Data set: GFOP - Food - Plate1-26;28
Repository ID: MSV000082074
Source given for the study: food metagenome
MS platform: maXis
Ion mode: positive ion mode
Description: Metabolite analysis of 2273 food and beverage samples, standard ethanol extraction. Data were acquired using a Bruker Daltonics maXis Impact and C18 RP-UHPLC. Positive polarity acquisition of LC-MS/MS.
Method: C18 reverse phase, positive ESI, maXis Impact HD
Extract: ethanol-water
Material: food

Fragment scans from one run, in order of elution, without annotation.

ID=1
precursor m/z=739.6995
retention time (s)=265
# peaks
86.096/11
146.062/12
159.093/20
167.083/7
183.151/32
184.109/12
188.072/100
189.076/12
203.069/14
205.099/47
206.103/8
211.145/25
212.104/50
309.158/9
316.154/10
318.184/10
415.239/22
422.246/13

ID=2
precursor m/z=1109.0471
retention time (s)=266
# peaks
183.150/20
186.078/12
204.089/22
211.146/28
212.105/47
274.095/42
292.105/22
316.155/12
415.239/100
416.242/24
422.245/13
527.253/14
845.421/12
845.925/11
950.971/34
951.472/33
951.975/21
1109.047/68

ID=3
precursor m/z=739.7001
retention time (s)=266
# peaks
86.096/14
146.061/15
159.094/20
167.083/9
183.150/35
188.073/100
189.075/13
203.070/14
205.099/35
206.102/8
211.145/25
212.105/53
213.110/7
309.157/9
316.152/8
318.184/14
415.238/27
422.241/9

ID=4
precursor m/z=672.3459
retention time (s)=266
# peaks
70.066/14
104.052/6
110.071/7
120.080/8
136.078/7
146.065/10
159.094/19
183.152/20
188.072/100
189.075/19
205.098/27
211.147/25
212.105/30
217.137/6
226.120/6
318.180/8
325.192/15
415.245/8

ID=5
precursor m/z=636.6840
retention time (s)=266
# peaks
86.097/12
102.056/10
110.071/14
115.088/10
136.078/12
155.094/15
226.120/15
244.094/10
266.129/19
299.175/9
322.194/11
323.155/20
355.166/13
395.698/15
396.203/9
408.241/13
436.236/100
437.236/24

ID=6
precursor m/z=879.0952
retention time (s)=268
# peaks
126.057/18
144.066/22
167.036/18
183.152/30
186.078/22
188.072/32
197.046/25
204.089/42
211.145/22
251.124/18
274.095/100
292.105/34
350.157/26
415.236/49
534.232/18
605.262/20
718.353/43
719.361/18

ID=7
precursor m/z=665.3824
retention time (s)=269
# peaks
84.081/16
86.097/12
110.072/19
129.103/23
226.121/26
231.127/62
232.130/16
244.094/14
249.137/12
266.164/38
355.163/21
469.261/14
520.319/15
520.822/14
582.347/34
622.037/100
623.043/16
632.872/13

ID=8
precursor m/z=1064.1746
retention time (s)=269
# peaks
126.057/23
186.078/34
204.089/47
212.103/27
274.096/87
284.128/55
292.106/31
397.213/24
402.253/29
415.239/38
503.301/52
703.416/27
884.456/30
950.970/23
951.474/33
983.529/100
984.534/52
1064.177/28

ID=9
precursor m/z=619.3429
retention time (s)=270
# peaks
120.082/81
169.099/15
217.135/34
219.152/100
220.155/17
227.105/38
245.131/20
247.146/64
318.184/13
326.174/30
351.207/23
455.993/13
460.755/18
461.257/14
477.996/22
496.272/14
540.013/68
558.024/24

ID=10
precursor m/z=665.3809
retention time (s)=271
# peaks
110.072/38
120.082/72
129.105/32
217.137/21
226.121/26
227.105/24
231.127/88
266.165/62
267.154/42
295.146/26
355.168/21
520.318/22
582.343/33
583.348/18
622.040/100
623.040/19
632.873/19
633.377/21

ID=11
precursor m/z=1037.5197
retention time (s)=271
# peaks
126.056/23
138.056/13
144.069/15
186.078/34
204.089/53
274.095/100
284.128/32
292.106/52
366.140/14
397.212/20
402.254/13
442.732/12
495.188/12
503.306/30
625.333/13
884.461/19
983.529/38
984.534/24

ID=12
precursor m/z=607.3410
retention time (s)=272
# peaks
86.098/9
110.072/9
136.076/10
155.081/10
183.150/16
185.167/13
213.091/16
213.164/16
217.134/12
230.116/100
231.120/16
245.131/11
252.138/10
284.129/9
337.227/30
365.226/16
399.210/9
594.333/11

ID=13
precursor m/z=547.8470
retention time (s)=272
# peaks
70.065/11
86.097/28
136.076/11
169.135/12
183.151/24
231.173/22
240.160/25
313.697/51
314.198/21
327.695/28
328.196/12
353.232/12
362.222/39
362.726/21
376.221/100
376.722/47
418.765/11
432.765/18

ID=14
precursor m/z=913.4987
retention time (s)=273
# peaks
86.097/15
126.055/15
129.102/12
157.135/38
183.152/23
185.130/30
186.077/15
211.145/28
274.094/27
284.128/40
300.195/100
301.198/18
397.214/26
625.327/19
633.827/13
842.477/15
843.462/15
913.493/14

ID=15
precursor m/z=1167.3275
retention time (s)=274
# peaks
189.125/34
274.097/54
458.231/97
478.259/47
540.297/47
660.851/55
661.354/40
672.329/63
672.831/41
721.864/67
722.364/51
786.387/41
844.415/67
871.421/38
871.922/35
920.956/100
921.457/80
921.958/41

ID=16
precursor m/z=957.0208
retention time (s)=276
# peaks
86.097/78
204.089/64
274.097/87
284.125/100
292.107/44
397.214/85
496.286/42
625.320/53
633.823/47
690.360/49
690.874/48
739.910/52
884.464/70
929.502/97
948.004/64
948.508/47
949.007/47
957.023/75

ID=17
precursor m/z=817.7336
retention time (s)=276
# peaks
86.098/22
129.104/21
136.077/33
183.151/37
188.073/100
189.078/21
205.099/43
207.115/67
211.145/29
212.106/39
235.110/39
274.093/17
415.238/50
419.160/19
437.174/69
438.177/17
522.264/23
550.256/26

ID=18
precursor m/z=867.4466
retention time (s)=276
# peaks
86.097/22
171.078/18
171.115/19
189.126/27
199.110/29
203.119/23
227.105/19
228.135/19
251.124/44
279.118/52
324.160/26
329.185/24
350.158/100
351.164/26
435.249/20
500.243/20
751.410/21
757.085/27

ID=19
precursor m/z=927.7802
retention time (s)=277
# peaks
136.076/8
159.092/12
183.151/45
188.074/38
205.100/31
211.147/37
212.105/18
247.145/10
274.095/11
318.184/16
415.239/100
416.243/21
546.284/7
605.269/12
690.361/7
718.347/17
719.352/9
826.378/12

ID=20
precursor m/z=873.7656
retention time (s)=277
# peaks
159.092/16
183.151/54
188.073/81
189.076/11
205.099/54
211.146/43
212.105/21
318.185/21
350.158/14
415.239/100
416.243/29
465.230/11
534.229/18
556.300/10
605.264/29
690.355/17
718.350/62
719.352/24

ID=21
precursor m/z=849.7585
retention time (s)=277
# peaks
70.066/19
159.091/19
183.151/67
188.073/100
205.099/54
211.146/47
212.105/36
318.184/24
415.240/97
416.242/24
465.227/14
534.225/26
605.262/34
606.268/14
690.356/26
700.343/15
718.350/70
719.354/30

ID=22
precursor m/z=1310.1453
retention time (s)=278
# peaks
211.146/6
415.239/29
416.243/7
534.227/5
546.282/4
587.255/3
605.264/14
606.267/4
647.314/3
690.355/9
691.361/3
700.340/4
718.350/25
719.352/10
929.446/4
1102.527/3
1103.028/4
1310.145/100

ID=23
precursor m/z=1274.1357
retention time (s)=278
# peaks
183.150/5
204.089/9
211.146/10
274.094/15
292.108/6
415.240/43
416.243/11
534.227/8
546.281/6
605.266/20
606.268/6
647.312/5
690.354/12
700.340/5
718.351/35
719.354/13
929.449/6
1274.134/100

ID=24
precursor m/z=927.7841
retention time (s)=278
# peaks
120.083/13
126.057/12
136.076/13
159.092/16
183.150/39
188.073/46
204.087/15
205.099/37
211.145/34
212.106/24
274.097/42
318.186/21
415.241/100
416.239/27
605.267/20
718.343/21
719.361/17
797.382/12

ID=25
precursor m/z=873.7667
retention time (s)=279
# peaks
70.066/13
159.094/20
183.151/61
188.073/91
189.077/12
205.099/58
211.147/45
212.106/25
318.185/21
350.157/21
415.239/100
416.241/24
465.228/14
534.227/20
605.266/28
690.357/19
718.351/59
719.355/24

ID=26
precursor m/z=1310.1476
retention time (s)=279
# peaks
183.151/6
204.089/5
211.146/12
274.095/9
292.105/5
415.238/44
416.243/11
534.226/7
546.280/6
605.266/19
606.268/6
690.354/10
700.338/5
718.352/33
719.353/13
929.449/6
1208.101/5
1310.145/100

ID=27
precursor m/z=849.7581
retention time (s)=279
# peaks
86.098/25
129.103/19
136.077/28
159.094/22
183.151/59
188.072/100
205.098/54
211.146/51
212.105/38
318.186/18
415.238/91
416.242/23
513.756/19
534.228/19
605.264/23
690.355/22
718.349/59
719.357/27

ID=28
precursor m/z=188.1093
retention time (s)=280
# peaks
144.082/10
145.090/100
146.093/7
173.085/17

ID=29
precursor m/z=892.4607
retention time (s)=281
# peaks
86.097/98
118.086/80
120.082/83
171.114/72
189.125/98
199.109/99
201.126/71
227.105/66
228.137/66
324.159/99
329.187/70
330.186/95
437.192/96
500.242/75
550.278/100
551.285/83
823.789/85
824.126/64

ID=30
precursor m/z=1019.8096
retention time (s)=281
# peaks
86.097/44
189.126/48
274.097/100
292.107/35
329.187/36
330.184/48
437.193/36
500.242/35
550.279/72
551.288/38
817.453/41
817.787/39
818.124/37
823.795/60
824.125/39
879.474/40
976.198/47
976.531/48

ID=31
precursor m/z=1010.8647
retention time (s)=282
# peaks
204.089/26
246.145/20
274.095/67
284.127/60
292.106/24
397.214/27
402.251/32
503.301/48
625.328/22
633.827/31
634.328/19
690.370/30
690.871/21
703.421/26
838.938/20
884.462/30
983.529/100
984.535/46

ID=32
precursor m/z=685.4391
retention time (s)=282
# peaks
183.151/78
184.154/12
211.146/100
212.150/11
217.136/44
231.173/35
245.132/78
246.134/11
324.233/57
342.187/35
358.216/11
427.277/13
441.314/93
442.316/25
455.271/38
456.274/12
568.357/20
685.437/54

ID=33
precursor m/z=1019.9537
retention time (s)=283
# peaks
86.097/36
173.093/32
189.125/43
204.089/46
228.138/35
274.096/100
292.106/45
324.160/44
330.184/45
500.245/33
540.299/35
550.276/57
551.284/33
818.115/35
823.789/50
824.122/38
976.196/47
976.530/42

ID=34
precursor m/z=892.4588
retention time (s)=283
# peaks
86.097/100
120.082/87
171.077/63
171.114/89
189.126/72
199.110/93
201.125/59
228.134/67
274.097/64
324.159/89
329.187/72
330.188/99
437.192/78
500.245/65
550.277/98
551.286/72
663.362/60
823.787/62

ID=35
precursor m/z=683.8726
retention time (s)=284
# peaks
86.098/38
120.082/100
136.077/28
182.083/35
183.151/41
211.146/59
217.136/27
245.131/40
293.167/27
295.168/56
371.193/86
371.697/43
406.713/96
407.215/42
441.313/40
480.248/42
480.751/30
613.319/46

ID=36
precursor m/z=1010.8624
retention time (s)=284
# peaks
126.055/20
204.089/37
274.095/100
284.127/41
292.107/41
397.215/22
402.253/21
496.287/16
503.300/29
550.277/20
625.329/18
633.824/16
634.331/16
703.418/16
739.907/18
884.452/21
983.531/72
984.530/35

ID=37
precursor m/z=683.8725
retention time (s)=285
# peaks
86.097/48
120.082/100
129.104/20
136.078/29
182.083/25
183.151/22
185.166/27
211.147/26
227.107/21
293.165/24
295.167/35
371.193/76
371.699/28
403.184/26
406.714/49
407.215/30
480.248/27
613.321/44

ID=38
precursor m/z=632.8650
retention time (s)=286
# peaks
72.082/15
86.097/39
120.082/28
185.166/100
200.141/20
213.162/47
216.101/21
226.082/13
228.135/14
244.094/42
253.167/17
313.160/13
327.208/16
358.142/24
469.265/24
471.229/14
582.349/34
583.345/15

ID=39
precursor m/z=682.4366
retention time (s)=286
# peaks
86.098/51
120.081/100
129.103/27
136.076/52
182.083/27
183.150/31
185.165/34
211.146/29
217.136/48
227.105/29
293.167/26
295.169/38
371.196/68
371.695/24
406.714/48
407.214/24
480.252/28
613.323/35

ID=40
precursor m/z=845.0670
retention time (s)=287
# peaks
86.097/89
136.077/55
171.077/50
171.116/64
187.146/50
189.125/60
199.110/100
203.088/91
216.100/47
227.106/81
228.137/55
274.098/59
316.174/55
324.159/79
326.177/56
329.187/59
512.279/47
708.389/59

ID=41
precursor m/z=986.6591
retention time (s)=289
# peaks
86.098/25
189.125/32
199.110/25
251.124/39
274.097/36
279.119/45
324.160/25
329.187/25
350.159/100
351.164/23
751.082/23
751.415/32
756.753/27
757.086/34
757.419/26
909.161/27
909.493/36
909.829/26

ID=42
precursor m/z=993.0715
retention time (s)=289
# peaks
86.097/34
189.125/30
199.109/28
251.124/40
274.096/61
279.121/50
324.159/26
340.167/27
350.158/100
453.251/27
463.243/29
638.356/28
653.366/40
751.413/26
757.085/33
757.418/32
761.757/27
762.092/26

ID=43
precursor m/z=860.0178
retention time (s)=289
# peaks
86.097/35
118.087/22
171.078/22
171.114/23
181.099/23
189.126/36
199.109/42
203.121/24
227.105/33
251.124/54
279.119/62
324.160/35
350.159/100
351.163/25
441.243/21
463.242/21
751.412/26
757.084/23

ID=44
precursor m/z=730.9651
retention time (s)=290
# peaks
169.135/100
183.151/14
197.131/76
211.147/15
231.173/20
310.215/18
367.239/13
441.314/16
510.812/25
511.314/20
559.338/33
559.839/23
615.883/39
616.383/32
616.886/13
672.424/23
672.924/18
730.966/52

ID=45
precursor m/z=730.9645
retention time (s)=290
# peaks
86.097/15
169.136/100
170.137/13
183.151/13
197.131/79
211.147/16
231.173/25
310.216/17
441.314/13
510.811/26
511.311/14
559.340/31
559.842/23
615.881/29
616.381/26
672.424/16
672.928/17
730.966/46

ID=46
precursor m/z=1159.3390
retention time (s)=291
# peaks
274.099/32
458.232/100
478.258/44
540.298/34
642.828/47
660.855/57
661.355/35
678.348/66
678.850/44
705.389/36
727.884/72
728.386/53
792.405/46
844.418/55
877.442/38
926.976/85
927.478/72
927.980/35

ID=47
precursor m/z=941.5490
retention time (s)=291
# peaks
136.077/57
169.136/18
181.100/28
197.131/17
211.147/17
231.174/20
292.133/85
421.178/69
422.181/17
441.314/28
617.304/16
730.391/22
730.967/26
731.463/16
825.966/19
826.470/18
882.508/16
941.552/100

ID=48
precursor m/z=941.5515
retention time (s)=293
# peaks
86.097/35
136.076/100
181.100/32
197.130/37
217.137/37
227.105/35
245.132/35
284.127/29
292.133/73
340.165/39
341.186/34
421.178/50
441.313/28
583.334/41
657.330/29
834.483/28
884.459/49
941.552/76

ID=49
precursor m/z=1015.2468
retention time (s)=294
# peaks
86.097/80
136.077/85
189.125/61
199.110/77
227.106/65
274.097/100
324.161/59
330.182/60
340.165/80
540.298/59
550.279/99
818.122/59
823.459/57
823.791/70
884.462/86
976.203/62
976.536/62
983.531/56

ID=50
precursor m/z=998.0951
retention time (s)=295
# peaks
101.072/12
136.077/16
249.163/20
258.111/28
277.159/16
405.220/46
441.314/25
534.264/46
535.268/14
730.388/11
730.965/14
731.463/12
843.475/14
882.509/14
883.011/15
939.054/12
939.556/14
998.096/100

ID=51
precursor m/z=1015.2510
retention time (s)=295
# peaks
86.097/61
136.078/100
201.126/42
217.137/50
227.106/43
274.096/67
296.199/43
326.176/42
329.186/52
340.165/53
550.282/55
551.287/41
583.333/46
638.362/43
657.333/44
823.790/50
884.464/71
983.531/60

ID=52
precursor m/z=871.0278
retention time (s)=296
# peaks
86.097/36
129.104/40
136.077/100
197.131/33
217.136/41
226.121/34
227.104/27
244.169/29
245.130/36
284.128/30
296.200/35
337.229/29
340.165/45
342.186/28
455.273/31
583.334/42
638.363/38
657.329/28

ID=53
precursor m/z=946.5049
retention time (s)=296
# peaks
86.097/27
120.081/26
136.077/100
197.132/23
212.105/27
217.136/28
226.122/20
245.131/25
284.128/27
337.227/25
340.168/32
365.226/21
453.251/19
583.333/27
638.361/25
657.329/21
770.417/22
884.464/39

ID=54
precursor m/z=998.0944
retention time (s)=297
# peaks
86.098/26
101.072/21
136.077/94
183.151/25
197.131/23
211.145/22
249.164/29
258.111/33
274.095/22
277.160/26
340.168/21
405.219/57
441.313/26
534.263/64
535.267/20
884.466/23
983.533/19
998.095/100

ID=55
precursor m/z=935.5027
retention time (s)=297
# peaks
86.097/22
120.082/30
129.103/18
136.077/100
159.093/20
183.151/20
188.072/22
211.147/18
212.105/19
217.137/19
226.120/22
245.131/16
296.201/16
340.167/18
341.186/31
342.190/17
657.326/16
884.458/30

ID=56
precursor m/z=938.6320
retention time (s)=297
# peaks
86.097/14
120.082/24
136.077/100
159.094/27
183.151/22
188.073/27
205.099/15
211.147/15
212.105/15
217.137/12
223.157/15
226.121/14
227.106/12
340.165/13
341.187/22
415.243/14
534.229/14
884.461/17

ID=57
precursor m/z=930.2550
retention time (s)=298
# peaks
86.097/20
120.081/25
136.077/100
159.094/19
183.150/19
188.072/22
212.106/17
217.136/17
226.120/18
284.129/21
340.163/21
365.223/16
428.223/21
657.331/19
762.092/19
762.429/18
884.462/34
885.469/20

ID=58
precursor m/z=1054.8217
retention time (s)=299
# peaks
86.097/17
120.081/27
129.104/17
136.077/100
159.094/28
183.152/31
188.073/30
205.099/17
211.147/23
212.104/19
226.122/20
313.155/19
415.240/32
428.220/28
635.863/46
636.363/29
907.499/22
1054.817/19

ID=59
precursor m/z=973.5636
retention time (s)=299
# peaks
70.066/10
86.098/11
120.081/20
129.105/12
136.077/100
159.094/33
167.084/9
183.151/20
188.073/31
205.099/18
211.147/16
212.105/15
217.136/9
226.122/11
313.153/18
415.241/24
534.228/13
884.466/9

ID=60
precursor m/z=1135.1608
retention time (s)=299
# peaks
120.082/23
136.077/100
159.095/30
183.151/24
188.071/16
205.099/17
211.146/25
274.096/34
313.155/26
340.169/18
415.241/46
441.312/16
534.226/24
755.376/21
884.456/16
1032.630/15
1108.644/17
1109.154/16
